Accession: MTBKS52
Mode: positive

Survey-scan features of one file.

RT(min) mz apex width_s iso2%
6.86 125.967 5.8e0 3 -
6.87 111.988 2.6e1 4 -
6.87 139.992 1.5e1 5 -
6.87 100.011 6.1e0 3 -
6.87 661.170 3.0e0 3 -
6.88 258.895 8.1e0 5 -
6.88 111.527 7.1e0 3 -
6.88 131.965 6.1e0 7 -
6.90 117.959 7.1e0 5 -
6.91 145.932 1.3e1 3 -
6.93 100.509 1.8e1 6 -
6.94 159.970 1.7e1 9 -
6.94 208.947 5.1e0 5 -
6.96 155.011 1.1e1 5 -
6.98 112.964 1.6e1 5 -
6.98 176.974 5.7e0 4 -
6.99 652.223 4.9e0 4 -
6.99 114.972 9.8e0 5 -
6.99 201.008 4.1e0 4 -
7.01 224.991 2.0e0 6 -
7.02 169.983 2.1e1 3 -
7.02 114.016 3.0e0 5 -
7.03 143.963 9.6e0 13 -
7.03 112.520 9.1e0 8 -
7.03 130.006 8.1e0 6 -
7.04 112.963 1.5e1 4 -
7.04 258.897 1.2e1 8 -
7.04 110.521 1.0e1 6 -
7.05 139.993 1.5e1 7 -
7.05 100.512 1.4e1 10 -
7.05 156.972 1.1e1 6 -
7.06 141.001 7.1e0 7 -
7.06 100.015 7.0e0 7 -
7.07 112.021 2.9e1 4 -
7.07 158.011 2.1e1 9 -
7.07 114.976 1.1e1 10 -
7.08 208.955 5.1e0 5 -
7.09 111.992 2.3e1 5 -
7.09 116.973 4.1e0 3 -
7.09 159.968 1.0e1 4 -
7.09 131.973 7.1e0 3 -
7.09 176.969 4.1e0 6 -
7.10 171.993 1.3e1 5 -
7.12 112.957 1.1e1 4 -
7.12 143.961 8.6e0 3 -
7.14 107.085 6.1e0 3 -
7.15 679.454 3.8e1 2 -
7.15 159.119 2.2e1 3 -
7.15 213.163 2.1e1 5 -
7.15 257.199 3.3e1 5 -
7.15 177.134 2.6e1 3 -
7.15 235.177 2.2e1 4 -
7.16 267.077 3.0e1 5 -
7.16 307.098 2.7e1 6 -
7.16 133.099 1.2e1 4 -
7.18 100.508 1.4e1 5 -
7.18 143.964 9.1e0 6 -
7.19 145.933 1.9e1 4 -
7.20 102.094 5.1e0 6 -
7.20 102.513 2.0e0 4 -
7.20 110.023 2.1e1 6 -
7.20 497.140 1.6e1 3 -
7.22 111.522 1.3e1 8 -
7.22 117.944 7.6e0 5 -
7.22 124.962 5.1e0 5 -
7.24 616.287 5.1e0 3 -
7.25 303.884 8.1e0 8 -
7.26 139.992 1.2e1 11 -
7.26 110.524 6.1e0 6 -
7.26 112.518 5.1e0 5 -
7.26 139.026 5.1e0 2 -
7.26 391.295 4.1e0 4 -
7.27 117.957 7.1e0 5 -
7.28 165.981 5.1e0 4 -
7.29 112.953 4.1e0 4 -
7.30 154.999 2.0e1 5 -
7.30 145.933 1.5e1 5 -
7.30 241.893 1.3e1 6 -
7.31 201.010 7.1e0 4 -
7.31 130.011 1.0e1 5 -
7.32 114.976 1.1e1 8 -
7.32 117.942 1.0e1 7 -
7.34 101.012 3.0e0 5 -
7.35 100.512 1.1e1 8 -
7.35 262.862 3.0e0 5 -
7.37 143.963 1.0e1 4 -
7.37 102.016 7.2e0 6 -
7.38 153.979 4.1e0 4 -
7.39 158.011 2.2e1 13 -
7.39 204.962 4.1e0 4 -
7.39 109.028 4.1e0 4 -
7.40 110.022 2.5e1 26 -
7.40 112.960 1.3e1 6 -
7.41 117.937 6.9e0 7 -
7.42 111.984 2.3e1 5 -
7.42 102.036 5.1e0 7 -
7.42 100.011 4.1e0 8 -
7.42 165.999 3.0e0 5 -
7.42 100.510 1.9e1 3 -
7.42 391.302 4.1e0 5 -
7.43 114.974 1.2e1 5 -
7.44 113.017 1.1e1 4 -
7.45 112.515 5.1e0 5 -
7.46 112.955 1.4e1 2 -
7.46 258.891 8.1e0 9 -
7.48 199.987 8.1e0 5 -
7.48 101.011 3.0e0 3 -
7.48 171.998 1.3e1 8 -
7.49 127.971 3.0e0 5 -
7.50 115.968 1.5e1 4 -
7.50 143.965 1.2e1 12 -
7.50 100.515 1.1e1 4 -
7.50 211.136 7.1e0 3 -
7.50 176.986 4.1e0 5 -
7.51 165.132 3.8e1 5 -
7.51 323.090 3.3e1 3 -
7.51 147.121 3.1e1 5 -
7.51 130.012 1.3e1 3 -
7.52 199.995 6.1e0 4 -
7.53 111.984 1.6e1 5 -
7.53 126.957 4.1e0 5 -
7.53 182.992 1.3e1 5 -
7.54 159.964 1.6e1 4 -
7.54 145.936 1.3e1 6 -
7.55 153.991 6.4e0 4 -
7.55 126.978 4.1e0 3 -
7.56 114.977 1.1e1 4 -
7.57 177.128 2.8e1 4 -
7.57 114.020 4.1e0 3 -
7.58 369.208 2.0e1 3 -
7.58 100.510 1.5e1 5 -
7.58 713.413 1.1e1 3 -
7.59 362.296 2.3e1 4 -
7.59 135.120 1.6e1 3 -
7.59 259.212 1.3e1 5 -
7.59 201.015 6.0e0 4 -
7.59 158.007 1.9e1 10 -
7.59 159.970 1.1e1 6 -
7.59 133.104 1.1e1 5 -
7.59 384.164 9.1e0 4 -
7.60 241.891 1.3e1 3 -
7.61 141.001 6.1e0 6 -
7.62 139.990 1.4e1 5 -
7.62 172.000 9.3e0 6 -
7.64 126.961 6.1e0 3 -
7.64 115.965 1.6e1 4 -
7.64 101.065 5.1e0 6 -
7.66 801.226 4.1e0 4 -
7.67 119.086 2.6e1 5 -
7.67 536.160 1.1e1 4 -
7.67 113.019 1.0e1 10 -
7.67 180.047 3.0e0 4 -
7.67 188.009 2.0e0 5 -
7.68 137.137 2.3e1 4 -
7.68 105.076 1.2e1 4 -
7.68 121.109 1.0e1 4 -
7.68 107.091 8.1e0 4 -
7.68 185.153 7.0e0 4 -
7.69 135.120 2.4e1 3 -
7.69 115.969 1.2e1 5 -
7.69 112.520 1.0e1 8 -
7.69 534.153 1.0e1 3 -
7.69 130.010 7.1e0 4 -
7.70 273.086 2.6e1 3 -
7.72 273.092 1.5e1 2 -
7.73 100.513 1.7e1 9 -
7.73 313.924 3.0e0 4 -
7.74 182.993 1.4e1 5 -
7.75 113.015 5.1e0 6 -
7.75 172.001 1.6e1 6 -
7.75 241.897 1.4e1 6 -
7.76 236.944 5.1e0 4 -
7.76 102.129 3.0e0 4 -
7.77 171.996 1.6e1 6 -
7.78 155.000 1.7e1 6 -
7.78 156.968 1.2e1 5 -
7.81 275.210 4.1e0 4 -
7.81 111.985 2.7e1 11 -
7.81 169.988 2.0e1 6 -
7.81 100.016 5.1e0 5 -
7.81 124.967 4.1e0 4 -
7.81 102.508 4.1e0 4 -
7.82 127.970 5.1e0 3 -
7.83 143.964 1.1e1 5 -
7.83 111.522 1.0e1 7 -
7.84 130.014 1.2e1 11 -
7.84 114.977 9.1e0 6 -
7.85 115.967 1.6e1 6 -
7.85 137.999 5.0e0 6 -
7.86 163.993 4.1e0 3 -
7.86 142.996 4.1e0 6 -
7.87 112.524 7.1e0 4 -
7.87 117.942 6.1e0 4 -
7.88 303.902 1.1e1 6 -
7.88 110.521 5.9e0 4 -
7.89 188.981 3.0e0 6 -
7.90 684.262 9.1e0 3 -
7.90 176.975 5.1e0 5 -
7.90 138.999 5.1e0 4 -
7.91 141.001 8.1e0 6 -
7.91 131.974 5.1e0 5 -
7.92 639.255 3.6e1 3 -
7.92 115.970 1.8e1 4 -
7.92 102.094 6.1e0 4 -
7.92 511.299 4.1e0 5 -
7.92 485.300 1.0e1 3 -
7.93 551.332 1.7e1 3 -
7.93 117.936 8.1e0 3 -
7.93 391.306 3.0e0 4 -
7.94 568.321 2.5e1 3 -
7.94 636.247 1.3e1 4 -
7.94 101.507 3.0e0 3 -
7.95 115.965 1.2e1 3 -
7.95 129.960 4.1e0 4 -
7.95 110.969 3.0e0 4 -
7.97 258.890 8.1e0 6 -
7.98 739.188 2.0e0 4 -
7.99 172.001 1.9e1 3 -
8.01 100.013 7.9e0 5 -
8.01 637.223 3.0e0 5 -
8.02 275.897 5.9e0 4 -
8.03 111.519 1.1e1 4 -
8.03 286.910 2.0e0 4 -
8.03 172.958 3.0e0 4 -
8.03 182.206 3.0e0 3 -
8.04 299.243 5.1e0 3 -
8.05 154.992 2.1e1 4 -
8.05 115.966 1.5e1 4 -
8.05 113.022 5.1e0 5 -
8.06 184.988 1.4e1 7 -
8.06 140.997 5.1e0 3 -
8.07 208.952 5.1e0 4 -
8.08 114.973 1.3e1 6 -
8.08 142.958 5.1e0 4 -
8.09 110.021 2.7e1 20 -
8.10 143.042 7.1e0 4 -
8.10 114.978 7.1e0 6 -
8.10 102.097 5.1e0 3 -
8.11 112.963 1.8e1 4 -
8.12 144.981 6.3e0 4 -
8.12 201.013 6.1e0 4 -
8.12 100.965 2.0e0 7 -
8.14 130.012 1.2e1 3 -
8.14 228.204 1.1e1 5 -
8.15 117.947 1.1e1 4 -
8.16 156.969 1.2e1 4 -
8.16 149.959 7.1e0 7 -
8.17 111.987 2.2e1 14 -
8.18 110.019 2.7e1 6 -
8.19 100.965 2.0e0 7 -
8.20 149.028 5.1e0 7 -
8.21 101.016 3.0e0 5 -
8.21 239.872 2.0e0 4 -
8.22 101.073 4.1e0 4 -
8.22 139.024 3.0e0 4 -
8.23 117.965 8.2e0 6 -
8.23 112.519 5.9e0 8 -
8.23 262.873 4.1e0 5 -
8.24 391.287 3.0e0 4 -
8.24 211.170 6.1e0 5 -
8.24 101.016 3.0e0 5 -
8.24 450.999 2.0e0 5 -
8.25 126.966 7.1e0 3 -
8.25 100.017 5.1e0 16 -
8.26 245.864 5.1e0 4 -
8.27 111.522 1.4e1 9 -
8.30 228.199 2.9e1 10 -
8.30 141.000 1.1e1 7 -
8.30 182.992 1.5e1 3 -
8.30 184.998 1.2e1 4 -
8.31 156.981 1.2e1 3 -
8.31 102.510 3.0e0 5 -
8.32 143.962 1.3e1 9 -
8.32 130.009 6.1e0 4 -
8.34 114.019 3.0e0 7 -
8.35 110.021 2.4e1 11 -
8.35 241.895 1.5e1 5 -
8.35 145.938 1.2e1 5 -
8.35 165.998 6.1e0 3 -
8.35 449.259 5.1e0 4 -
8.39 130.012 1.1e1 3 -
8.39 258.892 1.0e1 7 -
8.39 126.970 5.1e0 5 -
8.40 155.984 6.1e0 3 -
8.41 154.996 2.3e1 2 -
8.41 236.942 7.1e0 4 -
8.41 161.992 2.0e0 3 -
8.42 143.042 4.1e0 3 -
8.43 100.511 2.1e1 27 -
8.44 497.309 7.1e0 5 -
8.44 102.507 4.1e0 2 -
8.45 156.974 1.6e1 6 -
8.46 147.975 6.1e0 3 -
8.46 254.917 6.1e0 4 -
8.46 124.966 6.1e0 5 -
8.46 101.077 5.1e0 7 -
8.48 115.968 1.5e1 3 -
8.48 117.966 1.2e1 3 -
8.50 172.000 1.2e1 8 -
8.50 102.127 7.7e0 4 -
8.50 112.525 4.6e0 3 -
8.51 112.965 1.7e1 8 -
8.51 241.895 1.5e1 8 -
8.52 114.973 1.1e1 7 -
8.52 102.094 8.1e0 5 -
8.52 201.018 8.0e0 6 -
8.52 153.990 6.5e0 4 -
8.52 101.068 3.0e0 5 -
8.55 163.997 2.0e0 4 -
8.56 313.908 3.0e0 7 -
8.57 113.020 6.1e0 4 -
8.57 273.886 3.0e0 5 -
8.58 144.987 5.1e0 5 -
8.60 130.013 8.1e0 4 -
8.61 145.936 1.1e1 7 -
8.63 156.972 1.1e1 4 -
8.64 112.955 1.0e1 4 -
8.64 142.000 5.9e0 4 -
8.64 110.515 3.1e0 4 -
8.65 113.018 1.0e1 3 -
8.66 170.091 2.0e0 4 -
8.67 143.045 5.1e0 3 -
8.68 158.004 1.7e1 5 -
8.68 125.977 6.1e0 5 -
8.69 169.979 1.9e1 6 -
8.69 112.959 1.1e1 3 -
8.70 117.968 8.1e0 3 -
8.70 102.010 5.9e0 5 -
8.71 110.521 6.9e0 2 -
8.72 129.955 1.0e1 3 -
8.73 182.200 2.0e0 4 -
8.74 115.969 2.1e1 6 -
8.74 154.996 1.8e1 10 -
8.74 100.011 6.1e0 4 -
8.74 102.131 5.1e0 9 -
8.75 159.968 1.3e1 5 -
8.75 130.010 1.1e1 3 -
8.75 138.985 7.1e0 3 -
8.76 131.977 8.1e0 6 -
8.77 142.991 3.9e0 4 -
8.78 140.972 4.1e0 5 -
8.79 158.008 1.4e1 12 -
8.79 124.955 8.1e0 6 -
8.79 149.953 7.7e0 4 -
8.79 147.979 6.1e0 7 -
8.79 149.023 3.0e0 3 -
8.80 111.523 2.1e1 10 -
8.80 165.996 8.1e0 4 -
8.80 102.097 5.1e0 3 -
8.81 111.521 1.5e1 5 -
8.81 102.090 7.2e0 7 -
8.81 185.981 4.1e0 4 -
8.81 274.288 3.0e0 3 -
8.82 303.890 8.1e0 4 -
8.82 171.151 4.1e0 3 -
8.83 100.016 8.1e0 8 -
8.84 112.520 1.2e1 7 -
8.85 110.523 5.4e0 3 -
8.85 295.917 3.0e0 6 -
8.86 114.975 1.2e1 10 -
8.87 112.962 1.5e1 5 -
8.88 156.998 5.2e0 3 -
8.89 130.011 7.1e0 5 -
8.89 223.994 3.0e0 7 -
8.90 169.982 1.8e1 9 -
8.90 101.070 5.2e0 6 -
8.92 111.985 1.8e1 6 -
8.92 171.992 1.1e1 5 -
8.92 147.969 9.1e0 3 -
8.92 125.986 3.0e0 5 -
8.93 241.895 1.8e1 3 -
8.95 115.971 1.7e1 4 -
8.96 243.894 4.1e0 6 -
8.96 102.129 5.1e0 7 -
8.97 149.961 1.0e1 7 -
8.97 130.009 9.1e0 7 -
8.98 102.095 6.1e0 4 -
8.98 183.002 5.1e0 5 -
8.99 100.022 5.3e0 6 -
9.00 154.997 1.7e1 7 -
9.00 153.987 8.1e0 7 -
9.00 449.259 3.0e0 3 -
9.01 241.891 1.5e1 7 -
9.01 258.901 1.2e1 5 -
9.01 100.017 6.2e0 5 -
9.01 101.068 7.1e0 4 -
9.03 466.232 2.9e1 4 -
9.03 143.964 1.6e1 5 -
9.03 171.996 1.2e1 4 -
9.03 146.987 3.0e0 4 -
9.04 267.131 3.5e1 4 -
9.04 369.182 1.1e1 4 -
9.04 795.371 8.1e0 7 -
9.05 121.068 3.7e1 11 -
9.05 147.070 9.1e0 4 -
9.05 201.015 4.1e0 5 -
9.06 404.219 3.5e1 8 -
9.06 113.022 1.3e1 4 -
9.07 102.093 5.1e0 4 -
9.07 410.182 1.7e1 3 -
